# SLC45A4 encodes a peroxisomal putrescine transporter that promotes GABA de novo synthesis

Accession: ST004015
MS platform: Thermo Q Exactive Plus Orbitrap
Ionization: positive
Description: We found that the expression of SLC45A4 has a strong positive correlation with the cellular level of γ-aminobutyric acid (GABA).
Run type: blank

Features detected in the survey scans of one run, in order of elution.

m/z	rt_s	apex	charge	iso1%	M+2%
80.050	189	2.4e4	-	-	-
198.055	189	2.3e4	-	-	-
142.006	189	2.6e4	-	-	-
432.387	190	3.3e4	-	-	-
84.064	190	2.8e4	-	-	-
323.189	190	2.7e4	-	-	-
237.169	190	2.4e4	-	-	-
129.018	190	2.3e4	-	-	-
195.031	191	2.4e4	-	-	-
286.248	191	3.3e4	-	-	-
314.922	191	3.0e4	-	-	-
156.984	191	2.8e4	-	-	-
256.984	192	3.6e4	-	-	-
314.972	192	3.5e4	-	-	-
355.949	192	3.1e4	-	-	-
198.010	192	2.7e4	-	-	-
289.292	192	2.6e4	-	-	-
150.063	192	2.2e4	-	-	-
272.962	192	2.2e4	-	-	-
257.099	192	2.2e4	-	-	-
238.987	192	2.9e4	-	-	-
91.054	192	2.2e4	-	-	-
313.938	192	2.6e4	-	-	-
144.175	192	2.6e4	-	-	-
164.115	192	2.4e4	-	-	-
294.206	192	2.2e4	-	-	-
237.195	192	2.2e4	-	-	-
177.148	192	2.1e4	-	-	-
141.091	192	2.1e4	-	-	-
449.336	193	2.5e4	-	-	-
284.294	193	2.3e4	-	-	-
111.055	193	2.7e4	-	-	-
403.232	193	2.2e4	-	-	-
207.027	193	2.1e4	-	-	-
199.957	194	4.1e4	-	-	-
80.948	194	3.0e4	-	-	-
200.164	194	2.3e4	-	-	-
167.118	194	2.5e4	-	-	-
180.950	194	3.9e4	-	-	-
82.053	194	2.7e4	-	-	-
181.169	194	2.3e4	-	-	-
316.320	194	2.3e4	-	-	-
90.055	195	2.6e4	-	-	-
182.138	195	2.4e4	-	-	-
153.091	195	2.1e4	-	-	-
127.123	195	2.5e4	-	-	-
307.247	195	2.2e4	-	-	-
403.232	196	2.5e4	-	-	-
142.086	196	2.4e4	-	-	-
141.138	196	2.3e4	-	-	-
316.226	196	2.3e4	-	-	-
326.998	196	2.2e4	-	-	-
227.069	196	4.3e4	-	-	-
167.154	196	2.7e4	-	-	-
186.995	196	2.3e4	-	-	-
388.254	196	2.1e4	-	-	-
312.362	196	2.3e4	-	-	-
161.096	197	2.5e4	-	-	-
445.383	197	2.7e4	-	-	-
156.149	197	2.1e4	-	-	-
168.138	198	2.4e4	-	-	-
246.170	198	2.3e4	-	-	-
123.080	198	2.3e4	-	-	-
254.159	198	2.2e4	-	-	-
344.983	198	2.8e4	-	-	-
184.096	198	2.3e4	-	-	-
238.180	198	2.3e4	-	-	-
316.001	198	2.3e4	-	-	-
397.991	198	2.1e4	-	-	-
132.065	199	2.9e4	-	-	-
263.984	199	2.9e4	-	-	-
188.092	199	2.7e4	-	-	-
296.170	199	2.6e4	-	-	-
241.973	199	2.2e4	-	-	-
162.969	200	2.7e4	-	-	-
227.183	200	2.5e4	-	-	-
158.117	200	2.5e4	-	-	-
186.185	200	2.5e4	-	-	-
227.211	200	2.5e4	-	-	-
144.032	200	2.2e4	-	-	-
200.164	200	2.6e4	-	-	-
355.905	200	2.5e4	-	-	-
167.013	200	2.4e4	-	-	-
134.081	201	2.6e4	-	-	-
262.113	201	2.4e4	-	-	-
422.289	201	2.3e4	-	-	-
140.999	201	2.2e4	-	-	-
107.071	201	2.7e4	-	-	-
180.995	201	2.7e4	-	-	-
161.096	201	2.3e4	-	-	-
153.091	201	2.1e4	-	-	-
312.361	201	2.6e4	-	-	-
382.256	201	2.3e4	-	-	-
284.294	201	2.1e4	-	-	-
184.024	202	2.8e4	-	-	-
135.080	202	2.3e4	-	-	-
571.931	202	4.5e4	-	-	-
537.877	202	3.1e4	-	-	-
202.143	202	2.7e4	-	-	-
167.118	202	2.2e4	-	-	-
343.971	202	2.1e4	-	-	-
90.055	202	2.6e4	-	-	-
449.336	202	2.3e4	-	-	-
256.263	203	2.6e4	-	-	-
182.138	203	2.4e4	-	-	-
142.086	203	2.4e4	-	-	-
324.237	203	2.4e4	-	-	-
196.952	203	2.3e4	-	-	-
307.062	203	2.3e4	-	-	-
102.055	203	2.7e4	-	-	-
238.180	203	2.3e4	-	-	-
149.013	203	2.2e4	-	-	-
218.138	203	2.1e4	-	-	-
166.107	203	2.3e4	-	-	-
180.951	205	2.5e4	-	-	-
166.048	205	2.3e4	-	-	-
257.099	205	2.6e4	-	-	-
324.041	206	2.7e4	-	-	-
186.148	206	2.5e4	-	-	-
158.117	206	2.5e4	-	-	-
246.169	206	2.3e4	-	-	-
109.101	206	2.3e4	-	-	-
84.064	206	2.5e4	-	-	-
203.032	206	2.5e4	-	-	-
194.153	206	2.4e4	-	-	-
167.118	206	2.4e4	-	-	-
240.975	206	2.4e4	-	-	-
180.159	206	2.5e4	-	-	-
457.959	206	2.4e4	-	-	-
240.144	207	2.6e4	-	-	-
388.253	207	2.4e4	-	-	-
247.154	207	2.8e4	-	-	-
150.063	207	2.7e4	-	-	-
423.944	207	2.6e4	-	-	-
307.062	207	2.3e4	-	-	-
237.169	207	2.2e4	-	-	-
445.383	208	2.6e4	-	-	-
278.955	208	2.6e4	-	-	-
135.080	208	2.4e4	-	-	-
90.055	208	2.2e4	-	-	-
312.362	208	2.2e4	-	-	-
177.148	208	2.4e4	-	-	-
226.072	208	2.3e4	-	-	-
140.999	208	2.2e4	-	-	-
80.989	208	2.2e4	-	-	-
256.984	208	2.1e4	-	-	-
238.937	209	2.6e4	-	-	-
184.056	209	2.4e4	-	-	-
180.995	209	2.9e4	-	-	-
142.006	209	2.9e4	-	-	-
172.169	209	2.5e4	-	-	-
198.148	209	2.3e4	-	-	-
301.949	209	3.8e4	-	-	-
343.971	209	2.6e4	-	-	-
153.091	209	2.2e4	-	-	-
237.944	209	2.2e4	-	-	-
372.318	210	2.8e4	-	-	-
164.115	210	2.5e4	-	-	-
182.138	210	2.3e4	-	-	-
240.998	211	2.8e4	-	-	-
300.965	211	2.6e4	-	-	-
300.023	211	2.3e4	-	-	-
137.025	211	2.2e4	-	-	-
532.160	211	3.3e4	-	-	-
331.001	211	2.9e4	-	-	-
201.975	211	2.8e4	-	-	-
162.005	211	2.5e4	-	-	-
127.123	211	2.4e4	-	-	-
449.336	211	2.4e4	-	-	-
196.952	211	2.4e4	-	-	-
118.069	211	2.3e4	-	-	-
184.024	212	2.7e4	-	-	-
167.013	212	2.5e4	-	-	-
142.086	212	2.2e4	-	-	-
397.991	212	2.2e4	-	-	-
186.995	212	2.2e4	-	-	-
203.032	212	2.6e4	-	-	-
198.148	212	2.3e4	-	-	-
422.289	212	2.3e4	-	-	-
161.096	212	2.5e4	-	-	-
195.031	213	2.5e4	-	-	-
168.138	213	2.4e4	-	-	-
378.959	213	2.5e4	-	-	-
140.107	213	2.5e4	-	-	-
202.143	213	2.4e4	-	-	-
226.072	214	2.5e4	-	-	-
316.001	214	2.4e4	-	-	-
102.055	214	2.4e4	-	-	-
282.191	214	2.1e4	-	-	-
155.106	214	2.9e4	-	-	-
141.138	214	2.2e4	-	-	-
146.081	215	2.9e4	-	-	-
129.018	215	2.6e4	-	-	-
344.983	215	2.6e4	-	-	-
227.211	215	2.9e4	-	-	-
82.053	215	2.3e4	-	-	-
316.320	215	2.3e4	-	-	-
140.999	215	2.7e4	-	-	-
240.144	215	2.5e4	-	-	-
207.027	216	2.3e4	-	-	-
164.115	216	2.2e4	-	-	-
396.932	216	4.7e4	-	-	-
286.201	216	2.2e4	-	-	-
196.952	216	2.1e4	-	-	-
214.953	216	3.6e4	-	-	-
257.959	216	2.2e4	-	-	-
180.102	216	2.1e4	-	-	-
203.032	217	2.4e4	-	-	-
247.153	217	2.6e4	-	-	-
227.183	217	2.6e4	-	-	-
180.995	217	2.4e4	-	-	-
437.345	218	2.4e4	-	-	-
184.096	218	2.5e4	-	-	-
284.294	218	2.2e4	-	-	-
316.001	218	2.4e4	-	-	-
144.102	218	2.2e4	-	-	-
296.170	219	3.0e4	-	-	-
203.223	219	2.7e4	-	-	-
141.066	219	2.6e4	-	-	-
408.285	219	2.5e4	-	-	-
246.170	219	2.4e4	-	-	-
210.148	219	2.4e4	-	-	-
254.159	219	2.3e4	-	-	-
181.169	219	2.2e4	-	-	-
237.169	219	2.6e4	-	-	-
403.232	219	2.6e4	-	-	-
324.237	219	2.3e4	-	-	-
180.159	220	2.8e4	-	-	-
240.144	220	2.7e4	-	-	-
249.169	220	2.6e4	-	-	-
239.926	220	2.6e4	-	-	-
445.383	220	2.1e4	-	-	-
179.118	220	2.1e4	-	-	-
142.006	220	3.1e4	-	-	-
422.289	220	3.0e4	-	-	-
200.164	220	2.5e4	-	-	-
323.189	221	2.7e4	-	-	-
256.263	221	2.2e4	-	-	-
129.018	221	2.2e4	-	-	-
184.024	221	2.7e4	-	-	-
198.148	221	2.5e4	-	-	-
282.190	221	2.3e4	-	-	-
237.944	221	2.2e4	-	-	-
226.047	222	2.8e4	-	-	-
91.055	222	2.7e4	-	-	-
162.969	222	2.5e4	-	-	-
112.076	222	2.5e4	-	-	-
449.336	222	2.1e4	-	-	-
180.995	222	2.9e4	-	-	-
140.107	222	2.8e4	-	-	-
185.117	222	2.4e4	-	-	-
201.975	222	2.2e4	-	-	-
142.086	223	2.5e4	-	-	-
82.053	223	2.3e4	-	-	-
210.148	223	2.7e4	-	-	-
384.325	223	2.1e4	-	-	-
135.080	223	2.7e4	-	-	-
316.320	223	2.1e4	-	-	-
144.032	224	2.7e4	-	-	-
308.206	224	2.3e4	-	-	-
186.185	224	2.4e4	-	-	-
167.154	224	2.1e4	-	-	-
240.975	225	2.7e4	-	-	-
184.096	225	2.6e4	-	-	-
324.041	225	2.6e4	-	-	-
237.944	225	2.6e4	-	-	-
80.989	225	2.5e4	-	-	-
144.102	225	2.3e4	-	-	-
282.190	225	2.5e4	-	-	-
300.023	225	2.3e4	-	-	-
196.952	226	2.6e4	-	-	-
326.998	226	2.5e4	-	-	-
207.027	226	2.2e4	-	-	-
384.325	226	2.1e4	-	-	-
155.118	226	2.6e4	-	-	-
316.226	226	2.5e4	-	-	-
239.927	227	2.9e4	-	-	-
238.180	227	2.7e4	-	-	-
203.032	227	2.2e4	-	-	-
125.025	227	4.1e4	-	-	-
447.346	227	2.9e4	-	-	-
397.991	227	2.6e4	-	-	-
264.976	227	2.5e4	-	-	-
226.072	227	2.3e4	-	-	-
140.999	227	2.2e4	-	-	-
324.237	227	2.1e4	-	-	-
162.005	228	2.4e4	-	-	-
247.153	228	2.4e4	-	-	-
203.223	228	2.1e4	-	-	-
358.012	228	2.7e4	-	-	-
312.362	228	2.3e4	-	-	-
257.099	228	2.3e4	-	-	-
180.102	228	2.2e4	-	-	-
228.159	228	3.2e4	-	-	-
164.115	228	2.5e4	-	-	-
256.263	228	2.3e4	-	-	-
142.006	229	2.7e4	-	-	-
457.958	229	2.6e4	-	-	-
196.952	229	2.6e4	-	-	-
111.055	229	2.6e4	-	-	-
168.138	229	2.3e4	-	-	-
440.002	229	4.5e4	-	-	-
289.292	229	2.9e4	-	-	-
194.153	229	2.6e4	-	-	-
141.138	229	2.2e4	-	-	-
109.101	229	2.5e4	-	-	-
246.169	229	2.1e4	-	-	-
150.063	230	2.4e4	-	-	-
107.070	230	2.9e4	-	-	-
445.383	230	2.5e4	-	-	-
403.232	230	2.4e4	-	-	-
153.091	230	2.2e4	-	-	-
141.066	230	2.1e4	-	-	-
227.183	230	2.2e4	-	-	-
197.992	231	5.1e4	-	-	-
102.055	231	2.4e4	-	-	-
80.989	231	2.3e4	-	-	-
227.211	231	2.7e4	-	-	-
207.027	231	2.5e4	-	-	-
343.970	231	2.4e4	-	-	-
316.001	232	2.7e4	-	-	-
312.362	232	2.5e4	-	-	-
283.008	232	3.3e4	-	-	-
167.013	232	2.3e4	-	-	-
204.102	232	2.2e4	-	-	-
151.123	232	2.2e4	-	-	-
203.032	232	2.1e4	-	-	-
350.326	233	2.2e4	-	-	-
286.201	233	2.5e4	-	-	-
162.005	233	2.2e4	-	-	-
166.122	233	2.1e4	-	-	-
307.062	233	2.8e4	-	-	-
95.086	233	2.6e4	-	-	-
294.206	233	2.1e4	-	-	-
140.999	234	2.3e4	-	-	-
185.045	234	3.5e4	-	-	-
537.877	234	2.6e4	-	-	-
284.294	234	2.4e4	-	-	-
210.149	234	2.2e4	-	-	-
247.153	235	2.5e4	-	-	-
82.053	235	2.4e4	-	-	-
195.031	235	2.4e4	-	-	-
200.164	235	2.4e4	-	-	-
201.975	235	2.2e4	-	-	-
88.051	235	4.3e4	-	-	-
134.081	235	2.6e4	-	-	-
323.189	235	2.5e4	-	-	-
95.061	235	2.4e4	-	-	-
140.107	235	2.1e4	-	-	-
155.118	236	2.3e4	-	-	-
363.171	236	2.1e4	-	-	-
316.320	236	2.6e4	-	-	-
158.117	236	2.6e4	-	-	-
84.064	236	2.3e4	-	-	-
240.027	236	2.2e4	-	-	-
166.048	236	2.5e4	-	-	-
227.183	236	2.5e4	-	-	-
144.102	236	2.4e4	-	-	-
102.055	236	2.1e4	-	-	-
91.055	237	2.5e4	-	-	-
186.185	237	2.4e4	-	-	-
571.931	237	2.8e4	-	-	-
167.154	238	2.3e4	-	-	-
284.294	238	2.6e4	-	-	-
135.080	238	2.2e4	-	-	-
238.180	238	2.5e4	-	-	-
162.005	238	2.4e4	-	-	-
203.032	238	2.2e4	-	-	-
280.175	239	2.7e4	-	-	-
112.076	239	2.4e4	-	-	-
114.066	239	2.4e4	-	-	-
156.149	239	2.1e4	-	-	-
218.138	239	2.6e4	-	-	-
237.169	240	2.7e4	-	-	-
240.998	240	2.6e4	-	-	-
384.325	240	2.4e4	-	-	-
282.190	240	2.4e4	-	-	-
167.013	240	2.3e4	-	-	-
403.232	241	2.5e4	-	-	-
237.978	241	3.0e4	-	-	-
141.065	241	2.3e4	-	-	-
322.258	242	3.3e4	-	-	-
207.078	242	2.7e4	-	-	-
98.060	242	2.7e4	-	-	-
289.292	242	2.7e4	-	-	-
222.148	242	2.1e4	-	-	-
408.285	242	3.2e4	-	-	-
228.159	242	2.6e4	-	-	-
422.289	242	2.6e4	-	-	-
144.032	242	2.3e4	-	-	-
257.099	242	2.3e4	-	-	-
84.064	242	2.2e4	-	-	-
167.154	242	2.2e4	-	-	-
126.022	242	4.5e4	-	-	-
102.055	242	2.3e4	-	-	-
312.362	242	2.3e4	-	-	-
90.055	243	2.6e4	-	-	-
294.206	243	2.4e4	-	-	-
210.149	243	2.4e4	-	-	-
437.345	243	2.5e4	-	-	-
